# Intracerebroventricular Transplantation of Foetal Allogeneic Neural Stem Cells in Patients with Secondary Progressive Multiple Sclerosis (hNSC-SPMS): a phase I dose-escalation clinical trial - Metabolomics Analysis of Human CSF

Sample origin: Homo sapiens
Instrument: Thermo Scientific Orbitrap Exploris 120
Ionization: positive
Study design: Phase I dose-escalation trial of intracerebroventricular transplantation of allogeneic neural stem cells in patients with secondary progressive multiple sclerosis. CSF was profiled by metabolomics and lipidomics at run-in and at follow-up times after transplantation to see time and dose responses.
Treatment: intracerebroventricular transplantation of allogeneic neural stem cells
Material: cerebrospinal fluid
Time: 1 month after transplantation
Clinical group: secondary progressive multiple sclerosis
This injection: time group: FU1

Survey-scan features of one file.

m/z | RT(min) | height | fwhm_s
730.2456 | 2.47 | 2.3e6 | 4
728.2290 | 2.48 | 1.7e6 | 1
775.1567 | 2.48 | 2.0e6 | 4
599.8892 | 2.49 | 2.9e6 | 3
504.3271 | 2.49 | 4.4e6 | 4
672.4349 | 2.49 | 2.7e6 | 3
577.3743 | 2.50 | 3.7e6 | 4
74.0964 | 2.50 | 1.1e6 | 7
574.8966 | 2.51 | 2.2e6 | 3
501.8494 | 2.51 | 1.7e6 | 3
596.9098 | 2.51 | 1.4e6 | 2
669.9571 | 2.51 | 1.2e6 | 3
409.2666 | 2.52 | 1.1e6 | 2
482.3138 | 2.52 | 3.8e6 | 2
650.4215 | 2.52 | 2.2e6 | 4
504.6507 | 2.52 | 1.0e6 | 2
144.9822 | 2.52 | 6.5e6 | 6
146.9804 | 2.52 | 3.2e6 | 6
90.9768 | 2.52 | 2.1e6 | 4
479.8362 | 2.52 | 2.0e6 | 2
552.8835 | 2.53 | 2.1e6 | 3
647.9439 | 2.53 | 1.2e6 | 3
555.3610 | 2.53 | 3.2e6 | 3
158.9641 | 2.53 | 1.2e6 | 5
460.3008 | 2.55 | 2.0e6 | 3
628.4084 | 2.55 | 1.8e6 | 5
625.9307 | 2.55 | 1.0e6 | 3
530.8703 | 2.56 | 1.2e6 | 2
371.1013 | 2.58 | 1.3e7 | 2
533.3480 | 2.58 | 2.5e6 | 3
606.3953 | 2.58 | 2.5e6 | 2
501.0866 | 2.58 | 1.3e6 | 2
701.4556 | 2.58 | 1.3e6 | 2
628.9101 | 2.58 | 1.2e6 | 4
679.4424 | 2.58 | 1.1e6 | 4
485.1126 | 2.59 | 4.0e8 | 2
445.1202 | 2.59 | 5.7e7 | 2
463.1308 | 2.59 | 5.1e7 | 2
480.1576 | 2.59 | 2.4e7 | 2
223.0636 | 2.59 | 1.1e7 | 2
297.0825 | 2.59 | 1.0e7 | 2
489.1060 | 2.59 | 6.7e6 | 2
553.1003 | 2.59 | 5.7e6 | 2
167.0554 | 2.59 | 5.3e6 | 2
149.0449 | 2.59 | 3.2e6 | 2
507.0946 | 2.59 | 2.3e6 | 2
190.0714 | 2.59 | 2.2e6 | 2
298.0817 | 2.59 | 1.8e6 | 2
299.0618 | 2.59 | 1.6e6 | 2
511.3347 | 2.59 | 1.6e6 | 4
429.0889 | 2.59 | 1.6e6 | 2
224.0633 | 2.59 | 1.6e6 | 1
584.8839 | 2.59 | 1.0e6 | 4
637.1093 | 2.61 | 2.5e6 | 1
857.1861 | 2.61 | 1.8e6 | 2
144.9822 | 2.61 | 5.9e6 | 12
584.3821 | 2.62 | 1.3e6 | 4
581.9043 | 2.62 | 1.1e6 | 2
635.1300 | 2.63 | 8.4e6 | 1
630.1746 | 2.63 | 1.3e6 | 1
659.2879 | 2.65 | 2.8e6 | 1
562.3690 | 2.65 | 1.0e6 | 4
633.1507 | 2.65 | 7.3e6 | 2
628.1953 | 2.65 | 1.8e6 | 2
635.1302 | 2.67 | 1.1e7 | 1
630.1748 | 2.67 | 1.9e6 | 1
473.3451 | 2.67 | 1.3e6 | 2
429.3187 | 2.69 | 1.5e6 | 2
90.9768 | 2.70 | 4.3e6 | 2
158.9641 | 2.70 | 2.2e6 | 4
385.2925 | 2.70 | 1.2e6 | 2
315.0931 | 2.70 | 1.3e6 | 1
114.0735 | 2.70 | 1.1e6 | 1
575.1266 | 2.71 | 1.6e6 | 1
427.3031 | 2.75 | 1.6e6 | 1
545.0797 | 2.79 | 2.0e6 | 1
226.9514 | 2.81 | 2.4e7 | 2
463.1307 | 2.81 | 2.1e7 | 2
90.9768 | 2.81 | 9.9e6 | 2
362.9264 | 2.81 | 5.4e6 | 2
158.9641 | 2.81 | 5.1e6 | 2
430.9139 | 2.81 | 4.6e6 | 2
294.9390 | 2.81 | 2.9e6 | 2
498.9015 | 2.81 | 2.1e6 | 2
445.1200 | 2.81 | 1.8e6 | 2
425.2147 | 2.81 | 1.4e6 | 22
531.3871 | 2.81 | 1.3e6 | 3
566.8888 | 2.81 | 1.1e6 | 2
487.3608 | 2.82 | 2.0e6 | 3
74.0964 | 2.82 | 1.1e6 | 2
443.3345 | 2.83 | 2.2e6 | 4
331.2844 | 2.84 | 4.5e6 | 2
313.2738 | 2.84 | 3.2e6 | 2
857.1862 | 2.84 | 1.6e6 | 2
773.0740 | 2.84 | 1.2e6 | 1
850.2518 | 2.85 | 3.4e6 | 2
338.3419 | 2.86 | 1.1e6 | 2
556.1739 | 2.87 | 3.7e7 | 2
399.3082 | 2.87 | 2.7e6 | 3
190.0714 | 2.88 | 1.5e6 | 2
559.1314 | 2.88 | 7.3e8 | 2
554.1765 | 2.88 | 1.2e8 | 2
371.1014 | 2.88 | 7.1e7 | 2
519.1392 | 2.88 | 5.9e7 | 2
563.1255 | 2.88 | 2.3e7 | 2
537.1499 | 2.88 | 1.6e7 | 2
557.1738 | 2.88 | 1.1e7 | 2
223.0636 | 2.88 | 6.0e6 | 2
627.1195 | 2.88 | 5.8e6 | 2
355.0700 | 2.88 | 3.9e6 | 2
581.1137 | 2.88 | 3.0e6 | 2
167.0555 | 2.88 | 2.7e6 | 2
297.0825 | 2.88 | 2.5e6 | 2
149.0449 | 2.88 | 2.1e6 | 2
503.1077 | 2.88 | 1.6e6 | 2
355.2821 | 2.88 | 1.5e6 | 3
177.0398 | 2.88 | 1.4e6 | 1
224.0634 | 2.88 | 1.2e6 | 1
248.0590 | 2.88 | 1.1e6 | 3
544.1093 | 2.88 | 1.0e6 | 2
281.0522 | 2.88 | 1.0e6 | 2
575.1060 | 2.88 | 3.7e6 | 1
582.2078 | 2.88 | 3.3e6 | 2
445.1202 | 2.88 | 1.9e6 | 3
545.0795 | 2.89 | 1.2e6 | 1
855.2068 | 2.90 | 2.3e7 | 2
81.0448 | 2.91 | 1.3e6 | 7
815.2146 | 2.91 | 1.2e6 | 5
331.2844 | 2.92 | 3.6e6 | 2
353.2663 | 2.92 | 1.9e6 | 2
313.2738 | 2.92 | 1.9e6 | 2
709.1487 | 2.94 | 9.7e6 | 1
554.1762 | 2.94 | 5.0e6 | 3
704.1934 | 2.94 | 3.5e6 | 1
850.2516 | 2.95 | 8.6e6 | 3
485.1128 | 2.96 | 2.0e6 | 12
144.9822 | 2.96 | 3.7e6 | 6
90.9768 | 2.96 | 1.6e6 | 8
709.1488 | 3.01 | 4.6e6 | 2
635.1299 | 3.06 | 4.5e6 | 1
703.1174 | 3.06 | 2.6e6 | 1
630.1745 | 3.06 | 2.5e6 | 1
649.1457 | 3.07 | 1.3e6 | 1
499.1284 | 3.12 | 9.6e6 | 1
494.1731 | 3.12 | 3.5e6 | 1
445.1201 | 3.12 | 2.2e6 | 1
144.9822 | 3.13 | 3.0e6 | 2
158.9641 | 3.13 | 1.1e6 | 11
81.0448 | 3.14 | 1.0e6 | 1
619.0986 | 3.23 | 3.2e6 | 2
359.3157 | 3.26 | 1.2e6 | 2
695.0967 | 3.27 | 2.1e6 | 1
690.1412 | 3.27 | 1.2e6 | 1
642.2109 | 3.28 | 6.7e6 | 2
647.1662 | 3.29 | 1.1e7 | 2
90.9768 | 3.29 | 1.7e6 | 5
81.0448 | 3.31 | 4.8e6 | 1
113.0711 | 3.31 | 1.7e6 | 2
619.0990 | 3.32 | 1.6e6 | 3
633.1503 | 3.32 | 6.2e8 | 2
628.1954 | 3.32 | 1.4e8 | 3
593.1580 | 3.32 | 2.2e7 | 2
371.1013 | 3.32 | 1.8e7 | 2
445.1202 | 3.32 | 9.8e6 | 2
701.1380 | 3.32 | 5.3e6 | 3
611.1686 | 3.32 | 5.2e6 | 2
655.1325 | 3.32 | 4.5e6 | 2
656.2265 | 3.32 | 3.7e6 | 3
355.0700 | 3.32 | 3.3e6 | 2
224.0632 | 3.32 | 3.1e6 | 2
649.1245 | 3.32 | 2.5e6 | 1
577.1268 | 3.32 | 1.9e6 | 1
650.1252 | 3.32 | 1.7e6 | 1
241.0743 | 3.32 | 1.6e6 | 2
362.9264 | 3.32 | 1.4e6 | 26
389.1119 | 3.32 | 1.3e6 | 2
654.2104 | 3.32 | 1.2e6 | 2
297.0824 | 3.32 | 1.2e6 | 2
248.0590 | 3.32 | 1.1e6 | 3
617.1192 | 3.32 | 1.1e6 | 3
223.0637 | 3.33 | 2.1e7 | 2
226.9515 | 3.33 | 4.5e6 | 36
85.0761 | 3.33 | 2.8e6 | 3
81.0448 | 3.35 | 4.2e6 | 1
113.0711 | 3.35 | 1.5e6 | 1
124.0870 | 3.35 | 1.2e6 | 2
785.1465 | 3.37 | 3.4e6 | 1
559.1316 | 3.37 | 1.7e6 | 22
359.3157 | 3.39 | 1.1e6 | 2
783.1674 | 3.41 | 6.6e6 | 2
778.2122 | 3.41 | 1.7e6 | 1
707.1696 | 3.45 | 1.9e6 | 2
675.4236 | 3.48 | 1.3e6 | 3
783.1675 | 3.50 | 2.7e6 | 2
852.2310 | 3.51 | 1.2e6 | 5
857.1862 | 3.51 | 3.0e6 | 5
723.1645 | 3.62 | 1.3e6 | 2
709.1489 | 3.66 | 1.3e6 | 2
430.9138 | 3.68 | 1.4e6 | 26
158.9641 | 3.68 | 1.1e6 | 22
